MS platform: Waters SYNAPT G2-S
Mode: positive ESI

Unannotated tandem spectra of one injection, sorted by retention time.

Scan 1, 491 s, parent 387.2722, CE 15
101.0977	21
122.0953	26
127.0224	19
149.0240	59
154.9709	16
163.1516	22
166.1148	71
184.8916	37
192.9053	16
225.8049	17
246.1785	27
260.8749	48
260.8974	100
269.2457	40
274.9811	24
286.8244	45
304.8536	24
308.1975	24
327.0889	35
367.7470	19
370.4566	20
387.2714	68

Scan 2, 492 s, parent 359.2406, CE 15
113.9627	2
114.0716	2
124.1084	3
179.0778	2
188.9128	2
222.2490	1
232.1532	3
232.8786	3
274.8621	3
276.9394	2
302.1691	2
308.1739	2
312.2165	3
318.9194	2
327.7843	1
332.7291	2
332.8329	2
336.3828	1
338.8675	2
342.3480	2
357.1441	4
359.2402	100

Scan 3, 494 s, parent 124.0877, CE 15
123.0953	100

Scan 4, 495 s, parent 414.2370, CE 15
117.0715	68
140.0661	34
191.0320	21
202.9990	26
213.0571	57
220.9357	24
226.2188	29
240.7555	22
268.0932	32
301.1470	22
302.1466	59
322.8659	24
329.1752	31
349.2454	26
388.2366	25
414.2373	100

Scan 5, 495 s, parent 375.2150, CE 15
101.0622	45
119.0837	65
128.0640	75
148.1113	44
155.0727	35
161.0315	60
204.0374	40
209.1317	52
211.1474	46
275.1781	85
294.1803	100
363.7430	29

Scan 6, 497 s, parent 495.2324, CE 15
116.9940	4
136.9616	6
185.8194	5
224.1208	4
254.1647	4
279.9129	4
283.7972	5
312.9468	5
349.6941	3
367.3868	4
377.0924	4
385.1782	6
414.3080	4
427.1504	5
444.4791	4
464.9575	4
467.3099	6
476.9027	4
477.2191	4
489.5053	5
490.0129	4
495.2326	100

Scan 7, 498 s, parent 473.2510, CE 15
114.9566	36
122.0978	43
148.9893	28
152.0362	32
164.9390	27
183.8219	55
184.8881	28
189.0153	70
211.0298	40
217.0363	76
227.0374	27
302.1998	59
323.1783	64
326.3395	28
388.6955	57
392.9289	100
429.1731	31
430.0691	27
455.2916	32
459.2621	59
465.7693	27
471.4709	78

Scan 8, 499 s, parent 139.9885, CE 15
112.0771	100

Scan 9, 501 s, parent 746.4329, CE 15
207.0877	9
227.1967	6
314.3085	15
322.8245	60
337.0307	10
343.9491	8
373.7470	9
405.9465	7
411.2534	8
436.3886	7
439.1478	8
477.5091	9
526.6467	10
536.5079	6
548.0409	8
569.7240	7
631.5725	7
675.9035	6
681.5491	6
715.5766	9
746.4249	92
746.4390	100

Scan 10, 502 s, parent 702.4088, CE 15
229.1245	2
231.2315	2
286.8340	2
336.8472	2
342.7829	3
344.8677	2
403.9864	2
495.7078	3
498.3632	2
529.0863	1
538.2682	16
550.2439	2
580.5909	2
632.1910	2
657.9738	2
660.6527	2
663.1356	2
680.5826	2
682.0641	2
686.3078	2
695.4930	2
702.4086	100

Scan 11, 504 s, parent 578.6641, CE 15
123.0837	100
184.8874	39
184.8947	33
210.9741	26
222.9109	66
265.0605	34
315.0885	59
318.7849	34
335.1531	31
346.7895	44
447.6696	33
452.3657	38
483.0591	33
504.7064	36
514.8498	28
515.3725	57
535.3134	26
536.1458	30
542.3247	87
548.3159	66
578.6668	97

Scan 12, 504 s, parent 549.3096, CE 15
176.0403	10
177.0772	10
184.8882	17
207.9707	22
209.0252	10
227.1980	20
289.2834	24
294.3189	14
302.8027	9
321.1265	9
327.1069	14
344.7905	10
359.2166	27
369.2009	10
383.1673	9
385.1770	12
438.7820	19
495.2342	20
525.9563	15
531.4926	10
535.6392	26
549.3104	100

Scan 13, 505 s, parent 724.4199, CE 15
172.8001	2
227.2013	10
250.8248	2
273.9274	2
292.7234	2
295.9621	2
374.7993	2
389.6865	2
407.8286	2
413.7242	2
440.8649	2
561.0868	3
578.3702	2
608.7608	2
638.6469	2
651.0457	2
657.3577	2
658.3717	3
658.3873	4
661.0671	16
719.7819	3
724.4202	100

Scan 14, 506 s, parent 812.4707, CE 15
158.9685	8
226.9558	6
227.1994	9
255.1969	7
324.7739	5
336.8392	5
344.0687	6
507.2687	5
540.3499	100
580.3660	6
594.6835	5
607.0802	8
614.1805	7
620.4826	6
631.7510	7
638.4087	6
712.1212	6
727.4167	5
735.0546	7
746.9304	10
812.4651	71
812.4797	98

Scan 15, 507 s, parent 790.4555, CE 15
229.2068	1
307.1859	2
312.9189	2
320.9103	2
391.1832	2
395.7000	1
457.7763	2
577.5692	2
598.5304	1
613.8760	1
621.4380	2
639.7084	2
639.9724	2
640.5686	1
652.2612	1
685.6434	1
693.4595	2
724.4271	7
724.9095	4
755.4292	3
782.5126	1
790.4567	100

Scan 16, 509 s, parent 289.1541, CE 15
121.8722	58
122.9174	68
135.8331	66
139.9787	69
141.0714	66
145.8300	60
147.8848	66
150.1883	78
174.9734	65
185.8053	85
191.1755	75
198.8017	89
201.0482	72
202.1342	94
211.9419	58
214.1622	60
215.0651	78
225.8010	72
243.8288	62
270.6967	95
275.9182	100
277.6919	69

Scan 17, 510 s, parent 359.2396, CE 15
117.0696	16
119.0858	79
119.1416	5
173.0765	13
207.0133	11
223.1623	17
255.1552	8
268.2966	7
278.8192	6
284.2033	6
291.1256	9
295.9168	5
297.3336	8
313.8925	16
315.0351	9
340.3542	11
340.6508	5
343.0768	5
343.3270	7
344.1641	5
344.8461	14
359.2411	100

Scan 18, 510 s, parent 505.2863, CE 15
106.9513	7
129.0725	16
145.0143	8
187.0687	9
191.0379	7
243.9312	8
261.1174	13
261.1278	11
268.2450	8
282.0501	11
303.0066	14
328.0446	11
340.7838	9
367.0496	15
369.1451	9
400.2826	17
406.8417	11
424.1210	11
427.3339	9
438.2385	9
450.2981	100
489.2266	17

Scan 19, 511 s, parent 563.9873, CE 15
107.9675	94
137.0628	100
147.9119	69
158.9628	89
184.8911	80
216.8423	57
244.8469	54
254.9020	46
274.8983	86
295.1863	43
337.1533	74
339.8319	46
340.7709	97
341.1603	54
346.7934	49
385.1750	43
387.0238	43
473.2464	46
489.9654	74
506.0892	91
509.2840	57
518.1000	91

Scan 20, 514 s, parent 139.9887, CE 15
107.8517	69
115.9068	40
118.0103	58
119.1258	56
121.9645	100
127.1259	69
127.9699	59
128.0605	44
128.8986	72
128.9251	38
129.1098	51
129.9681	41
131.9061	71
132.9503	49
138.1039	82

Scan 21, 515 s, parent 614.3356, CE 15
111.0435	3
200.8618	4
229.1406	6
368.9027	3
375.1924	4
397.2154	4
418.4691	6
420.2373	3
428.3447	7
441.2367	5
463.2513	4
463.6855	4
466.0385	5
482.3735	4
498.8698	3
517.0048	8
528.5795	7
548.7925	4
552.4789	4
557.9178	7
600.2902	7
614.3321	100

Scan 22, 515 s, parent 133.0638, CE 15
129.4734	100

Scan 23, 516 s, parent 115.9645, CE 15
112.3216	100

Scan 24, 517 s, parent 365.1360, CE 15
127.1160	3
156.8379	2
184.7845	2
192.1933	3
195.2094	2
201.9853	2
233.2234	2
234.0735	2
243.1004	3
244.0991	2
246.0471	3
268.3193	3
271.7250	3
284.8646	4
285.3265	3
290.1051	2
307.1007	2
327.0684	3
340.9962	2
350.1854	2
356.3200	2
365.1354	100

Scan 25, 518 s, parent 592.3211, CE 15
169.1047	6
174.9388	4
180.8922	4
184.8885	11
189.2132	33
210.8604	4
218.9616	4
376.8281	4
422.7979	4
460.7044	5
467.8848	5
477.8252	4
479.0718	5
486.6840	5
498.6593	6
501.1078	4
526.0930	5
549.6222	5
553.9261	4
564.2773	6
578.2282	8
592.3188	100

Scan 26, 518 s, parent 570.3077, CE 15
107.0491	2
174.9347	2
196.1137	2
200.8612	2
243.1611	2
284.1978	2
338.7943	2
390.9207	2
391.2047	2
416.7828	4
450.1415	2
463.4276	2
474.8621	3
500.3707	2
500.7227	2
523.2726	2
533.2323	2
537.4407	2
546.9982	4
549.6920	2
555.3019	2
570.3078	100

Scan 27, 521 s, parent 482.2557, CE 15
133.8881	15
152.8220	12
158.8304	11
212.0056	10
272.7879	14
282.2047	10
287.1502	11
321.2298	13
357.7882	12
369.0580	16
375.2132	17
380.7377	17
385.3913	18
406.6587	12
411.3110	11
417.9315	14
433.4486	13
441.2890	20
456.9937	13
468.3509	12
469.4100	13
482.2537	100

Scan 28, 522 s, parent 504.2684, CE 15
133.0128	26
184.8887	100
185.8884	31
224.9392	31
244.9997	48
267.1364	52
276.7942	29
305.0864	61
338.7857	60
344.8409	31
348.3742	27
366.1018	29
375.8104	37
399.2326	44
409.8074	29
414.7892	31
418.4164	32
426.8123	40
427.3321	45
434.0586	44
449.2856	73
504.2710	47

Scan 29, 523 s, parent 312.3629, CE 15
121.0303	36
122.0290	19
133.9888	16
149.0199	70
149.0250	100
149.1049	18
150.0224	35
150.9682	13
160.0632	33
174.1022	29
194.0405	14
218.9264	14
219.0079	14
270.1878	18
296.0479	18
312.3611	95

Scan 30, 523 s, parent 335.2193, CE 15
136.8640	46
142.0790	100
160.8857	51
172.9904	54
175.9639	43
184.8892	43
242.1247	60
250.0082	97
263.1273	69
267.1511	54
335.2218	43

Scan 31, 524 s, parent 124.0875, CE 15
123.0899	100

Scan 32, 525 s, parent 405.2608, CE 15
140.1816	1
168.0508	1
171.0689	2
203.8688	1
205.2330	1
211.0755	1
222.2360	1
243.0055	1
262.9913	2
275.2970	2
293.1317	1
293.1396	2
298.0707	1
310.1115	2
352.9679	1
362.2376	1
363.7865	2
378.4592	1
380.9032	2
395.8843	2
396.1722	1
405.2605	100

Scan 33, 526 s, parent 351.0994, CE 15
141.8528	100
190.8551	5
232.1177	4
272.7476	5

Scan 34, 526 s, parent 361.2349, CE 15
163.2047	18
205.8949	100
207.1199	4
217.1019	4
219.9936	4
249.0816	4
290.8683	4
351.1013	7
361.2370	22

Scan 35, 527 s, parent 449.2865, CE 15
181.9429	62
184.8880	53
196.8618	40
198.0662	32
218.9608	34
220.0665	38
220.2272	47
241.1933	34
241.9186	79
244.2133	34
249.0512	36
278.8001	68
291.1600	47
311.2402	43
315.1894	74
316.8639	100
325.9615	47
336.7834	40
348.9210	32
352.1018	45
384.1905	43
397.2888	36

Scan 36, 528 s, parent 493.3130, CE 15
104.0090	14
132.9897	17
186.8890	16
227.2002	100
229.1935	16
231.1152	17
256.1597	13
275.8324	30
276.2192	24
296.9190	15
303.1389	13
317.8333	19
320.8307	13
326.6512	46
335.1138	31
341.2722	30
369.6803	19
375.1964	21
428.7244	14
450.1481	15
461.9716	17
478.8271	15

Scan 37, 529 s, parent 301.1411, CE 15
108.9781	44
113.1325	44
138.9177	43
146.8200	43
153.2007	66
159.0910	44
169.9116	44
201.2527	57
204.0099	60
212.9931	49
213.1460	51
227.2632	49
234.9420	44
248.2104	79
258.7767	47
261.0701	51
262.8280	66
271.0280	61
277.0948	97
280.0970	100
297.2231	61
301.1373	63

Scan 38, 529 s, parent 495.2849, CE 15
122.9857	2
129.9940	1
184.8850	1
185.0956	1
185.1109	2
187.0264	1
189.7908	2
190.0286	1
227.1962	2
227.2024	2
229.8559	2
254.0548	1
317.6643	1
322.8698	2
325.8669	2
328.7852	1
332.3656	1
378.0209	2
457.5340	2
480.0006	2
488.4259	1
495.2852	100

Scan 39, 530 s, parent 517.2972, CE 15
131.0841	6
160.9744	6
205.0621	8
227.0891	9
227.1996	30
227.2057	17
248.9941	6
278.0233	9
320.8201	6
357.1763	16
358.0497	12
380.8305	6
383.0219	8
384.1819	6
402.8713	6
415.4284	9
420.7881	7
451.2678	10
454.7203	6
493.7268	15
513.4857	8
517.2958	100

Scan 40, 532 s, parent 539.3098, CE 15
131.9738	39
155.0110	52
184.8837	86
194.9621	48
212.9357	78
228.1297	70
232.8105	46
260.8453	56
274.8838	38
275.1232	48
278.7964	90
306.1372	78
369.2051	92
393.1978	58
394.2810	100
397.1751	48
398.7528	46
425.2834	60
475.2859	68
477.0384	78
478.8899	78
521.3185	40

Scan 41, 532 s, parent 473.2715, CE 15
100.9898	17
133.0128	18
227.1997	100
228.2019	17
239.0313	17
247.1286	16
258.8621	32
261.1817	31
289.2333	17
296.9343	21
297.3358	24
333.1947	15
358.3007	19
362.2128	24
363.1574	18
377.7922	31
391.1955	29
392.1044	22
414.9003	43
420.2771	20
436.9378	20
473.2697	62

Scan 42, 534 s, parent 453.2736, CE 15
104.9621	35
123.0851	32
185.9922	26
223.0869	34
255.7112	26
280.9616	30
303.9922	35
306.3344	53
353.0222	29
354.9813	35
357.1440	32
377.1208	25
377.9445	26
383.9728	33
385.8224	30
394.1947	24
394.7981	26
401.3074	29
406.9959	25
413.2662	27
444.3295	51
453.2702	100

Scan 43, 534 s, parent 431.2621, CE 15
135.1183	18
149.8452	12
152.8840	14
158.9633	12
173.0599	37
209.0783	15
230.9803	13
240.9277	11
257.1570	25
282.2564	16
297.8620	14
311.2954	50
318.8940	14
331.2737	11
351.2411	14
352.3306	14
384.7345	14
390.2239	13
392.8661	14
409.0924	23
416.1538	23
431.2598	100

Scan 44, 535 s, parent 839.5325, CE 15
226.9478	4
300.8262	3
329.9495	4
362.7616	3
439.0815	3
446.0730	5
494.4737	3
508.8086	3
525.2478	3
527.8912	3
575.8561	5
657.3286	4
679.2795	4
681.4009	3
768.9427	3
782.8796	3
804.9615	3
805.1229	4
815.5397	3
824.7820	4
839.5208	36
839.5380	100

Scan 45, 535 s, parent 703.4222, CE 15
227.1994	100
227.2056	47
228.2055	37
277.1129	5
292.1069	5
323.8672	9
439.2897	6
478.8088	6
481.2650	5
518.7914	9
554.7585	7
567.3154	11
572.1168	8
602.0497	7
609.5632	7
636.6098	8
672.3838	10
673.1143	10
685.4683	10
686.7592	5
692.7025	5
703.4197	28

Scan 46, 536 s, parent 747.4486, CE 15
182.8986	4
227.1993	100
227.2050	23
228.2041	35
248.8788	4
279.2359	6
280.7852	6
310.8355	4
444.7740	4
456.9276	7
498.8163	8
540.4633	8
543.4161	4
554.0956	4
573.4857	5
626.5801	7
648.3868	12
716.4258	9
729.5022	14
729.5116	6
747.4467	53

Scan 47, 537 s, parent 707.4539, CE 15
105.9243	2
120.0957	2
263.0680	2
293.7042	13
313.7937	2
330.8531	2
393.6930	2
426.8126	2
432.9053	2
468.8184	2
476.2415	2
479.0383	2
518.7917	2
520.5573	3
558.3660	2
560.3105	2
655.4047	2
672.8997	3
673.3941	2
681.9019	2
703.1445	2
707.4537	100

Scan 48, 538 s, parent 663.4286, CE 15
154.9740	1
191.1409	1
197.2453	1
289.9798	1
317.1207	1
320.8680	1
355.1488	1
383.3170	2
413.1080	1
414.7936	1
429.4852	1
463.2501	1
483.5886	1
486.5355	1
532.3621	1
554.6172	2
608.3853	1
631.6249	1
637.5358	1
638.3036	1
643.0555	1
663.4291	100

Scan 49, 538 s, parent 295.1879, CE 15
105.0698	24
115.9649	31
125.8695	89
128.9998	50
142.0774	31
147.1028	55
158.0747	89
172.8605	37
181.8692	34
194.0690	100
197.8809	31
203.1141	52
209.8091	37
212.1453	37
213.1153	65
215.8943	26
224.0608	35
232.0748	50
234.0734	37
254.1314	26
293.2708	47

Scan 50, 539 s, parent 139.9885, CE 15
111.5739	100
115.0552	28

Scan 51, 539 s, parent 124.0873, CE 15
102.0471	33
124.0871	100

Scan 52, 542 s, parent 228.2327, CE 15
101.8888	33
105.0404	43
116.8475	31
117.1170	29
132.0806	39
133.0748	33
144.0827	36
154.0668	30
154.1274	56
158.8479	30
172.1332	29
174.1342	61
186.8607	36
186.9938	43
190.8009	51
191.1799	38
195.2493	45
203.8501	68
217.1471	33
222.0673	33
228.2294	42
228.2342	100

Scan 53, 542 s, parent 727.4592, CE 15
102.9364	11
127.0396	2
244.8689	2
253.1897	2
255.2334	2
288.1464	2
305.1248	2
383.8309	3
463.2556	2
526.7804	2
548.1161	2
587.4925	2
624.5229	3
634.1284	3
641.3661	3
662.6646	2
679.1060	3
694.4009	4
696.3633	2
721.1254	2
724.5676	2
727.4603	100

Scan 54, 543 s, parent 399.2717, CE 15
142.0892	24
145.0761	19
145.9039	15
154.9693	17
159.1184	20
164.0017	28
174.1254	21
200.8658	20
254.1298	16
283.2643	100
284.2679	20
311.2947	20
332.2979	16
343.2227	28
357.1423	18
358.1560	18
359.1042	13
359.3604	16
365.3719	16
383.2162	13
383.2873	16
399.2751	16

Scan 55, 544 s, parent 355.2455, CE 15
121.1029	58
122.9815	100
124.0902	53
146.0588	31
188.1535	49
189.0517	37
197.0736	28
198.8925	41
200.1104	80
211.9452	28
215.1565	56
235.0405	32
269.2244	44
272.0816	25
287.0567	53
291.2271	64
294.8015	25
297.8731	25
301.0288	39
313.2196	31
315.1820	44
317.2824	61

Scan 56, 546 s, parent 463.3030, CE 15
127.0363	1
192.9534	2
200.8671	1
211.2489	1
215.0903	1
244.8555	1
269.0379	1
271.2939	1
318.8827	1
320.3585	1
322.0047	1
337.1644	6
346.0749	1
358.2927	1
377.1846	1
379.2033	1
385.2967	2
393.9807	1
414.0247	1
420.7253	1
456.8746	1
463.3024	100

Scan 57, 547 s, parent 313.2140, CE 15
132.0800	53
138.0915	50
150.9800	57
183.0384	100
187.1297	60
205.1030	87
223.0448	97
234.9760	73
254.0788	50
256.1650	60
275.1979	50
299.3080	100

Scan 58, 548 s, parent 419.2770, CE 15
119.0839	2
154.9714	2
164.9366	5
171.0789	2
184.8870	2
188.0696	2
206.9697	2
216.9229	2
227.1590	4
252.1789	2
283.1374	2
293.1354	2
314.9262	3
323.1139	3
336.7901	2
361.1479	3
362.2036	3
366.1648	3
373.1538	2
379.0922	4
416.7643	2
419.2757	100

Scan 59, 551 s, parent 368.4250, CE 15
105.0574	4
138.9868	4
142.9826	5
157.0873	4
159.1205	5
172.0895	4
184.8911	4
220.8372	5
233.0376	3
247.0323	4
271.1052	4
282.2799	4
283.2773	3
300.7766	4
316.1640	4
317.2950	6
322.1769	4
327.2256	4
331.2328	3
337.1679	9
368.4232	100

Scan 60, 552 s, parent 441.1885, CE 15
111.9804	28
118.9700	100
182.9046	29
199.0081	41
217.1984	37
218.1896	31
222.1086	41
237.9343	31
240.0187	28
240.9202	32
265.0165	24
283.2626	37
287.1937	32
315.7968	21
363.8950	41
379.4117	21
388.7288	41
403.0826	41
424.4168	29
